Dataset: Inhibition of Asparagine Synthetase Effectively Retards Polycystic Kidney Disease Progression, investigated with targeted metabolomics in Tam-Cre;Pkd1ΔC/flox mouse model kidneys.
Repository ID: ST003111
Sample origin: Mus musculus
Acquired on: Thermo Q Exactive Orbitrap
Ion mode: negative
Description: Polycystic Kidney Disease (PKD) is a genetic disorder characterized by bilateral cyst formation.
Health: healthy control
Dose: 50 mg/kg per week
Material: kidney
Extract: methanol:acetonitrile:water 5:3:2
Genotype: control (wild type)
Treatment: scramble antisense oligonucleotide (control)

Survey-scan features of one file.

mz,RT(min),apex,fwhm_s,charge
678.552,2.69,7.7e4,2,-
159.030,2.69,6.8e4,3,-
723.981,2.70,9.9e4,6,-
789.527,2.70,7.3e4,8,-
341.196,2.70,6.8e4,4,-
695.465,2.70,9.9e4,2,-
221.639,2.70,6.5e4,2,-
799.550,2.71,4.7e5,4,1
429.108,2.71,3.5e5,2,-
465.084,2.71,1.7e5,1,-
248.582,2.71,1.6e5,8,-
66.010,2.71,1.0e5,5,-
712.488,2.71,9.1e4,4,-
99.926,2.71,3.7e5,2,-
659.544,2.71,3.1e5,2,1
789.507,2.71,1.8e5,7,-
365.225,2.71,9.8e4,1,-
194.906,2.71,9.6e4,15,-
391.289,2.71,9.0e4,5,-
512.290,2.71,8.6e4,10,-
277.184,2.71,7.3e4,5,-
886.598,2.72,1.6e5,2,-
790.538,2.72,1.3e5,5,1
526.294,2.72,1.1e5,2,-
132.923,2.72,8.6e4,1,-
760.513,2.72,8.5e4,6,-
189.040,2.72,7.4e4,2,-
744.527,2.72,7.4e4,4,-
248.080,2.72,5.1e5,8,-
98.618,2.72,3.8e5,3,-
180.034,2.72,3.3e5,25,-
748.521,2.72,3.3e5,8,-
221.390,2.72,2.0e5,3,-
614.358,2.72,1.6e5,2,-
323.259,2.72,1.6e5,2,-
724.485,2.72,1.5e5,7,1
824.552,2.72,9.1e4,2,-
669.298,2.72,7.8e4,5,-
704.569,2.72,7.2e4,4,-
297.153,2.73,6.6e5,36,-
265.148,2.73,6.3e5,53,1
159.942,2.73,1.6e5,11,-
723.497,2.73,1.3e5,2,-
199.007,2.73,1.1e5,19,-
790.511,2.73,1.1e5,6,-
313.165,2.73,9.9e4,9,-
821.533,2.73,9.3e4,4,-
218.852,2.73,7.9e4,10,-
126.936,2.73,7.3e4,2,-
83.025,2.73,3.5e5,1,-
340.203,2.73,1.9e5,7,-
487.268,2.73,1.1e5,15,-
761.534,2.73,9.3e4,5,-
202.076,2.73,6.8e4,4,-
847.534,2.73,6.6e4,1,-
693.471,2.74,5.5e5,4,1
165.019,2.74,3.4e5,54,-
719.466,2.74,1.5e5,7,-
358.296,2.74,1.5e5,2,-
749.526,2.74,1.0e5,7,-
807.519,2.74,9.8e4,5,-
591.321,2.74,9.3e4,11,-
443.260,2.74,9.0e4,6,-
271.119,2.74,7.5e4,2,-
724.988,2.74,7.2e4,9,-
88.004,2.74,4.1e5,19,-
457.317,2.74,2.7e5,2,-
130.944,2.74,2.1e5,3,-
297.244,2.74,2.0e5,2,-
334.252,2.74,1.2e5,2,-
137.987,2.74,9.1e4,11,-
160.943,2.74,8.3e4,4,-
857.518,2.74,6.8e4,2,-
509.261,2.74,6.8e4,4,-
136.863,2.74,2.4e5,5,-
298.156,2.74,1.5e5,2,-
301.217,2.74,1.4e5,2,-
349.205,2.75,2.3e5,2,-
551.363,2.75,1.2e5,2,-
239.023,2.75,8.5e4,1,-
185.118,2.75,7.4e4,3,-
727.610,2.75,4.5e5,2,1
507.442,2.75,1.7e5,1,-
299.223,2.75,1.4e5,3,-
369.301,2.75,1.1e5,2,-
661.490,2.75,1.1e5,1,-
725.996,2.75,6.2e4,2,-
415.325,2.76,2.2e5,2,-
806.498,2.76,1.3e5,6,-
273.134,2.76,7.9e4,10,-
787.512,2.76,6.8e4,2,-
822.533,2.76,6.2e4,3,-
312.172,2.76,3.2e5,9,-
375.278,2.76,1.8e5,7,-
97.328,2.76,1.8e5,4,-
390.295,2.76,1.4e5,1,-
203.056,2.76,9.7e4,5,-
367.272,2.76,7.7e4,5,-
536.406,2.77,1.1e5,4,-
819.551,2.77,8.3e4,16,-
538.377,2.77,7.6e4,5,-
160.937,2.77,2.0e5,6,-
365.246,2.77,1.5e5,2,-
126.936,2.77,9.6e4,6,-
389.273,2.77,8.4e4,7,-
327.180,2.77,8.2e4,3,-
125.900,2.77,6.9e4,3,-
825.564,2.77,6.5e4,2,-
299.150,2.77,6.4e4,2,-
765.507,2.78,7.1e5,9,1
875.495,2.78,1.5e5,2,-
831.596,2.78,1.4e5,2,-
65.015,2.78,1.3e5,4,-
513.355,2.78,1.1e5,3,-
360.267,2.78,7.3e4,1,-
311.296,2.78,6.6e4,2,-
341.196,2.78,6.2e4,7,-
395.293,2.78,6.2e4,8,-
375.221,2.78,4.5e5,2,-
67.726,2.78,3.6e5,2,-
783.519,2.78,3.5e5,7,-
441.341,2.78,3.5e5,2,-
912.569,2.78,2.0e5,10,1
411.348,2.78,1.4e5,2,-
519.318,2.78,1.3e5,1,-
67.837,2.78,1.2e5,2,-
361.236,2.78,1.1e5,1,-
486.273,2.78,8.6e4,6,-
135.971,2.78,7.3e4,4,-
612.527,2.78,6.1e4,1,-
753.625,2.78,5.9e5,2,1
559.473,2.78,3.9e5,2,1
315.210,2.78,3.1e5,2,-
325.238,2.78,2.1e5,2,-
365.225,2.78,1.4e5,1,-
69.808,2.78,1.2e5,1,-
687.505,2.78,1.0e5,2,-
585.438,2.78,9.7e4,2,-
789.548,2.78,9.4e4,9,-
245.067,2.78,8.3e4,7,-
119.035,2.78,7.9e4,2,-
816.533,2.78,7.9e4,13,-
659.544,2.79,2.2e5,2,1
637.559,2.79,1.4e5,2,-
317.207,2.79,1.3e5,2,-
442.266,2.79,8.2e4,2,-
259.119,2.79,1.2e5,16,-
103.040,2.79,1.1e5,11,-
159.030,2.79,7.4e4,10,-
558.401,2.79,6.9e4,4,-
173.046,2.80,5.6e5,57,-
476.278,2.80,2.5e5,5,-
393.287,2.80,8.5e4,4,-
239.060,2.80,3.9e5,2,-
313.079,2.80,2.2e5,10,-
355.264,2.80,2.1e5,1,-
223.028,2.80,1.4e5,3,-
687.578,2.80,8.6e4,16,-
876.505,2.80,8.2e4,2,-
391.262,2.80,7.7e4,1,-
466.310,2.80,7.2e4,1,-
261.985,2.80,6.8e4,6,-
737.495,2.80,6.7e4,4,-
415.307,2.81,1.7e5,1,-
843.594,2.81,1.4e5,3,-
337.205,2.81,1.2e5,2,-
716.612,2.81,1.0e5,2,-
723.981,2.81,7.6e4,7,-
613.395,2.81,7.6e4,4,-
299.259,2.82,3.8e5,2,1
136.863,2.82,2.1e5,2,-
160.943,2.82,1.1e5,2,-
469.283,2.82,7.9e4,5,-
680.478,2.82,7.7e4,6,-
818.591,2.82,3.6e5,5,-
97.328,2.82,1.9e5,3,-
82.834,2.82,1.7e5,4,-
128.035,2.82,1.0e5,11,-
419.320,2.82,8.1e4,6,-
477.282,2.82,8.0e4,4,-
185.118,2.82,7.4e4,10,-
417.304,2.82,6.3e4,6,-
535.403,2.83,2.4e5,15,-
830.592,2.83,1.9e5,14,-
792.532,2.83,1.9e5,11,-
339.327,2.83,1.8e5,7,-
804.575,2.83,1.7e5,5,1
525.201,2.83,9.6e4,6,-
767.514,2.83,9.0e4,7,-
902.523,2.83,7.3e4,5,-
202.076,2.83,6.1e4,2,-
845.427,2.83,6.1e4,3,-
835.534,2.83,6.8e5,6,1
784.522,2.83,1.7e5,9,-
870.616,2.83,8.5e4,7,-
201.113,2.83,8.3e4,6,-
509.261,2.83,8.3e4,3,-
96.009,2.83,7.7e4,4,-
175.061,2.83,6.5e4,4,-
828.576,2.83,1.5e5,11,-
